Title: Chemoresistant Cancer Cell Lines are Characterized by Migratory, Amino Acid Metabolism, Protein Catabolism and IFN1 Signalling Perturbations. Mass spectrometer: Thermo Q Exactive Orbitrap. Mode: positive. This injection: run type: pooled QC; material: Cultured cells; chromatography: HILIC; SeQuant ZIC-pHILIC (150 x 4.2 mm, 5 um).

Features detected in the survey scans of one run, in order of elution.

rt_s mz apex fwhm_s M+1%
439 206.9959 7.6e5 9 -
440 517.0401 2.3e6 11 -
440 581.9671 2.2e6 17 32
440 520.0415 1.3e6 16 -
440 1097.9978 9.5e5 9 -
441 160.0425 2.7e6 20 -
441 459.1255 2.1e6 15 -
442 580.9697 7.7e5 16 -
443 478.1084 2.3e6 21 -
443 564.2046 7.7e5 11 -
444 619.9872 1.7e6 19 52
445 147.0763 1.8e6 17 -
445 300.2041 1.3e6 16 -
445 503.7133 9.0e5 25 -
445 227.6770 7.8e5 23 -
445 174.0583 1.7e6 15 -
445 589.6445 1.4e6 7 -
446 140.0818 1.6e6 11 -
446 246.1142 1.0e6 23 -
446 233.0921 9.6e5 13 -
450 164.9814 8.0e5 29 -
451 244.1542 2.8e6 15 -
452 147.0000 1.2e6 9 -
452 114.0914 1.2e6 16 -
452 265.1756 8.1e5 5 -
453 196.8843 1.8e6 142 -
453 144.9975 1.5e6 14 -
453 121.0396 1.0e6 18 -
453 154.0499 1.0e6 15 -
453 178.0861 9.5e5 26 -
454 328.8416 4.1e6 125 -
454 289.0917 2.6e6 12 -
454 146.9961 9.8e5 8 -
454 146.9683 8.9e5 10 -
454 229.1548 8.3e5 14 -
455 139.0501 2.1e6 15 -
455 412.7822 1.2e6 34 -
455 146.9899 1.0e6 13 -
455 146.9925 1.3e6 7 -
455 370.1538 1.1e6 26 -
455 194.1177 9.6e5 23 -
456 144.9628 2.5e6 15 -
457 144.9666 1.5e6 15 -
457 311.0737 1.5e6 11 -
457 104.9590 7.6e5 6 -
458 149.0232 9.1e5 25 -
458 370.7528 7.8e5 19 -
458 144.9574 7.6e5 7 -
459 184.0969 1.0e6 24 -
460 701.4921 7.9e5 17 -
461 224.1280 9.4e5 36 -
461 160.1332 7.8e5 11 -
462 331.9887 1.0e6 25 -
462 374.7491 1.0e6 31 -
463 196.0777 5.1e6 16 -
463 170.0215 2.7e6 13 -
463 346.1442 2.7e6 11 -
463 637.3846 1.8e6 29 -
463 286.1033 1.7e6 14 -
463 219.0796 1.4e6 14 -
463 195.0815 1.3e6 13 -
463 396.1814 1.3e6 8 -
463 364.9624 1.1e6 14 -
463 340.2812 9.3e5 18 -
463 326.8635 9.0e5 8 -
464 452.8931 4.7e6 12 -
464 283.1033 4.4e6 13 -
464 397.1772 3.1e6 12 -
464 238.9145 1.4e6 37 -
464 322.8671 1.2e6 17 -
464 541.8253 1.1e6 12 -
464 324.8656 9.8e5 18 -
464 244.2633 8.9e5 36 -
464 306.1276 8.5e5 22 -
465 274.0546 5.3e6 15 16
465 325.8487 4.5e6 76 -
465 376.1013 1.0e6 23 -
465 118.0652 8.1e5 8 -
465 450.8948 3.4e6 12 -
465 275.0274 3.3e6 11 -
465 124.0757 3.0e6 15 -
465 355.1126 1.8e6 52 -
465 543.8239 1.1e6 4 -
465 305.0856 1.0e6 8 -
465 594.2088 9.9e5 6 -
465 209.1024 8.6e5 26 -
466 171.0784 4.1e6 7 -
466 373.2330 4.0e6 65 -
466 170.1009 3.8e6 13 -
466 396.2488 3.5e6 13 -
466 273.0581 1.8e6 13 -
466 154.0611 1.4e6 22 -
466 274.0327 1.2e6 5 -
466 168.9665 8.8e5 11 -
467 170.1085 4.2e6 5 -
467 616.4049 4.1e6 24 -
467 170.0571 3.6e6 10 -
467 232.1170 2.7e6 10 -
467 454.8911 2.0e6 13 -
467 145.0037 1.6e6 9 -
467 170.0498 1.5e6 12 -
467 180.1019 1.4e6 9 -
467 322.8276 1.3e6 15 -
467 246.1141 1.1e6 5 -
467 171.2070 1.1e6 5 -
467 224.0584 1.1e6 29 -
467 300.0402 1.0e6 12 -
468 158.0812 2.0e6 23 -
468 139.0866 1.1e6 11 -
469 232.1736 3.6e6 10 -
469 365.9583 1.9e6 12 -
469 232.2525 1.6e6 11 -
469 210.8986 9.1e5 32 -
470 232.0608 2.6e6 7 -
470 144.1019 1.1e6 16 -
470 235.9254 1.1e6 15 -
470 399.1272 1.0e6 19 -
471 232.1856 4.6e6 13 -
471 377.1453 3.5e6 17 -
471 170.0533 2.0e6 7 -
471 144.9598 1.4e6 5 -
472 475.3253 1.3e6 20 -
472 617.4050 1.3e6 19 -
472 102.0912 1.2e6 13 -
472 142.0862 9.3e5 39 -
473 169.0689 3.0e6 16 -
473 189.1233 8.9e5 5 -
473 121.9580 7.6e5 26 -
474 281.8196 3.4e6 78 -
474 173.0807 2.3e6 16 -
474 701.4910 9.4e5 20 -
474 103.9589 9.2e5 24 -
474 196.0637 8.8e5 10 -
475 327.8465 2.0e6 80 -
475 232.0653 2.0e6 10 -
475 95.0604 1.6e6 100 -
475 230.3771 1.2e6 14 -
475 233.9517 1.1e6 11 -
475 186.1239 8.7e5 103 -
475 90.0914 8.3e5 45 -
476 102.0551 3.7e6 8 -
477 232.1906 2.7e6 7 -
477 141.1135 2.3e6 78 -
477 113.0710 2.0e6 14 -
477 144.9598 1.5e6 9 -
477 472.3768 1.0e6 13 -
477 378.1486 9.0e5 11 -
479 789.6165 9.4e5 10 -
480 312.1302 2.7e6 14 -
480 276.7278 1.2e6 26 -
481 145.0059 2.0e6 6 -
481 222.1230 1.9e6 52 -
481 330.1236 7.9e5 25 -
482 335.1056 4.8e6 14 -
482 449.8489 8.4e5 5 -
483 374.7491 9.1e5 42 -
483 595.6396 8.7e5 12 -
483 419.7730 7.7e5 34 -
484 151.0617 2.3e6 11 -
485 254.1022 3.3e6 15 -
485 285.8164 1.9e6 54 -
485 227.6771 8.3e5 14 -
486 241.0930 3.1e6 13 -
486 146.9848 3.0e6 15 -
486 399.9443 1.1e6 14 -
486 336.1087 9.2e5 11 -
486 358.9178 8.1e5 14 -
487 401.9427 9.1e5 19 -
488 145.0016 2.0e6 23 -
488 410.1383 1.6e6 13 -
488 90.0549 1.2e6 39 -
488 475.3254 9.6e5 32 -
488 344.0414 7.8e5 11 -
489 146.9999 9.5e5 22 -
489 146.9644 8.2e5 14 -
491 147.9775 1.8e6 122 -
491 144.9353 1.3e6 52 -
493 228.0867 1.6e6 15 -
493 215.0353 1.2e6 30 -
493 207.0851 9.9e5 10 -
493 356.2794 7.7e5 23 -
494 453.1880 1.7e6 51 -
494 160.0967 1.2e6 34 -
494 149.0232 9.5e5 39 -
495 146.9896 1.3e6 35 -
495 203.1026 1.2e6 15 -
495 145.0269 1.1e6 35 -
495 229.1812 7.8e5 18 -
496 283.8176 3.8e6 121 -
497 600.4043 8.7e5 50 -
498 250.0508 1.0e6 25 -
499 412.7825 9.9e5 45 -
499 146.9644 8.6e5 10 -
500 154.0499 1.0e6 15 -
501 146.9962 9.6e5 25 -
502 323.8505 3.5e6 129 -
502 146.9925 1.4e6 35 -
502 467.1959 1.3e6 17 44
502 221.0850 8.0e5 11 -
504 150.1124 1.9e6 22 -
504 258.0736 1.2e6 44 -
505 197.1285 2.9e6 14 -
505 440.1486 1.8e6 16 -
505 178.0533 1.6e6 31 -
505 293.1133 1.2e6 15 -
505 145.0295 1.2e6 64 -
505 413.2878 9.0e5 11 -
507 209.1033 1.5e6 18 -
507 145.0041 1.3e6 7 -
507 222.0872 1.0e6 11 -
507 390.2234 8.9e5 15 -
508 137.0459 1.7e6 15 -
508 181.0691 8.6e5 13 -
509 162.0761 2.3e6 11 -
510 257.1129 1.9e6 15 -
511 251.0775 3.8e6 13 -
511 98.0237 1.3e6 7 -
513 355.1370 2.5e6 6 -
513 220.0886 1.8e6 13 -
513 442.2295 1.4e6 10 -
513 146.9621 8.4e5 19 -
513 140.0377 7.7e5 10 -
514 135.0304 5.0e6 17 -
514 224.1114 3.9e6 13 -
514 130.9665 3.1e6 115 -
514 220.2034 1.0e6 10 -
514 464.2082 9.4e5 8 -
514 165.0582 7.9e5 10 -
514 322.8274 7.9e5 11 -
515 265.1758 1.3e6 14 -
515 162.1126 7.9e5 20 -
515 443.2239 2.8e6 11 -
515 184.0968 2.7e6 18 -
515 433.2031 1.7e6 9 -
515 267.1734 1.2e6 15 -
515 222.1074 1.0e6 15 -
515 145.0300 1.0e6 6 -
515 245.1174 9.0e5 17 -
515 322.8672 8.1e5 24 -
516 136.0229 4.3e6 19 -
516 214.0820 4.1e6 16 -
516 594.2088 3.7e6 12 33
516 246.1140 3.0e6 17 -
516 90.0548 2.5e6 16 -
516 98.0239 1.6e6 9 -
516 239.1409 1.3e6 13 -
516 447.2145 1.1e6 10 -
516 300.2040 1.0e6 27 -
516 336.1087 8.1e5 17 -
517 88.0216 3.1e6 18 -
517 175.0536 8.5e5 17 -
518 314.0916 1.4e6 15 -
518 324.0915 1.4e6 25 -
518 789.6135 7.8e5 12 -
519 480.8990 1.5e6 16 -
519 276.1269 9.4e5 11 -
520 245.0953 5.2e6 15 -
520 220.1359 1.7e6 16 -
520 158.1176 1.6e6 15 -
520 180.0767 1.4e6 18 -
520 259.1120 9.3e5 15 -
521 597.2056 2.6e6 13 35
521 353.1614 2.4e6 15 -
521 478.9006 1.3e6 19 -
521 114.0372 9.0e5 17 -
521 92.0582 7.8e5 28 -
522 160.0422 4.6e6 15 -
522 728.2101 3.2e6 15 -
522 415.0381 1.6e6 14 -
522 610.2165 1.1e6 8 -
522 222.0794 8.9e5 23 -
523 335.1055 4.0e6 15 -
523 112.0506 2.8e6 15 -
523 138.0662 1.5e6 15 -
523 91.0515 1.3e6 14 -
523 417.0367 7.8e5 15 -
524 134.1176 4.8e6 24 -
524 91.0547 3.2e6 14 -
524 481.1746 2.1e6 14 -
524 389.9679 1.9e6 12 -
524 391.9660 1.5e6 15 -
524 88.2781 1.3e6 13 -
524 303.0336 1.3e6 25 -
524 212.0740 1.2e6 9 -
524 550.1964 1.1e6 9 -
524 743.1790 9.6e5 10 -
524 260.0088 9.6e5 15 -
525 523.2222 1.7e6 10 -
525 249.1847 7.8e5 16 -
525 564.2038 3.6e6 18 33
525 145.0015 1.7e6 28 -
526 729.2065 1.9e6 15 -
526 398.1735 1.5e6 15 -
526 456.1795 1.0e6 13 -
527 128.0707 2.1e6 67 -
528 301.0355 2.8e6 18 -
528 104.0707 1.7e6 59 -
528 221.0922 1.0e6 18 -
529 376.1013 1.9e6 28 -
531 586.1857 1.4e6 16 -
531 238.0738 1.2e6 10 -
532 370.1540 4.4e6 22 -
532 391.0723 1.7e6 24 -
532 206.0852 1.3e6 13 -
532 215.0940 8.4e5 23 -
533 144.9940 3.4e6 132 -
533 291.1266 2.8e6 15 -
533 166.0498 2.1e6 9 -
533 146.9925 1.5e6 29 -
534 176.0917 8.0e5 55 -
534 397.0803 7.7e5 17 -
534 271.0919 7.7e5 8 -
535 218.1025 1.4e6 29 -
535 227.0639 9.9e5 12 -
535 593.6414 8.5e5 17 -
535 413.2880 7.6e5 8 -
536 371.1566 9.2e5 23 -
537 188.0555 2.6e6 15 -
537 90.0550 2.3e6 19 -
537 144.9628 2.2e6 6 -
537 152.0568 1.8e6 11 -
537 144.9361 1.2e6 106 -
537 145.0050 1.0e6 5 -
537 322.1760 9.8e5 12 -
538 298.1142 4.5e6 14 -
538 112.0870 3.7e6 143 -
538 145.9792 3.5e6 134 -
538 133.0690 1.2e6 19 -
538 144.1019 9.0e5 12 -
538 195.1225 8.7e5 44 -
538 412.7821 8.5e5 36 -
539 121.9663 4.4e6 148 -
539 90.0914 7.6e5 38 -
540 144.9917 3.2e6 127 -
540 145.0265 1.2e6 38 -
540 244.8784 9.8e5 11 -
541 145.0299 1.3e6 29 -
542 90.0551 3.2e6 11 -
542 149.0232 8.5e5 32 -
543 462.3497 1.2e6 12 -
544 237.0868 2.6e6 13 -
544 312.1058 1.5e6 14 -
544 200.0920 1.5e6 34 -
545 146.1177 3.3e6 24 -
545 86.0601 2.9e6 16 -
545 176.0706 1.2e6 10 -
545 242.8804 7.9e5 11 -
546 144.9635 2.2e6 7 -
546 145.0025 2.0e6 10 -
546 215.0354 1.2e6 17 -
546 164.9815 1.1e6 63 -
546 146.9596 9.8e5 29 -
546 146.9961 9.7e5 7 -
546 147.0005 8.7e5 29 -
546 444.8510 8.1e5 16 -
547 144.9727 2.9e6 55 -
547 355.9184 1.7e6 12 -
547 328.9075 9.3e5 15 -
547 351.2500 8.5e5 19 -
548 192.0867 3.9e6 12 -
548 330.1183 3.8e6 15 -
548 250.0510 1.4e6 23 -
548 172.1163 7.6e5 32 -
549 150.1124 2.7e6 20 -
549 357.9164 1.7e6 14 -
549 156.0655 1.7e6 15 -
549 186.0763 1.6e6 9 -
549 139.0424 1.2e6 12 -
549 150.0550 9.8e5 23 -
549 151.8615 8.6e5 86 -
550 230.1579 8.0e5 13 -
551 445.1646 1.2e6 12 -
551 274.0247 7.9e5 13 -
551 184.0970 7.6e5 21 -
552 174.0762 1.7e6 17 -
552 144.9379 1.3e6 44 -
552 120.0656 8.4e5 23 -
552 269.0208 7.7e5 9 -
553 446.8495 1.1e6 15 -
553 314.8919 9.9e5 16 -
553 138.0549 7.6e5 13 -
554 162.9844 1.5e6 57 -
555 114.0494 2.9e6 14 -
555 126.0661 1.3e6 12 -
555 214.0645 1.1e6 29 -
555 229.1546 5.3e6 14 -
555 144.9702 3.6e6 165 -
555 114.0361 2.7e6 14 -
555 349.2643 2.6e6 35 -
555 144.9619 2.1e6 6 -
555 156.0766 9.1e5 39 -
555 324.8656 8.9e5 23 -
556 279.1311 3.1e6 8 -
556 224.1281 2.8e6 53 -
556 144.9977 2.3e6 18 -
556 309.9433 1.7e6 10 -
556 215.1391 1.3e6 23 -
557 141.1135 2.8e6 34 -
557 487.8084 1.5e6 9 -
557 210.0503 1.3e6 19 -
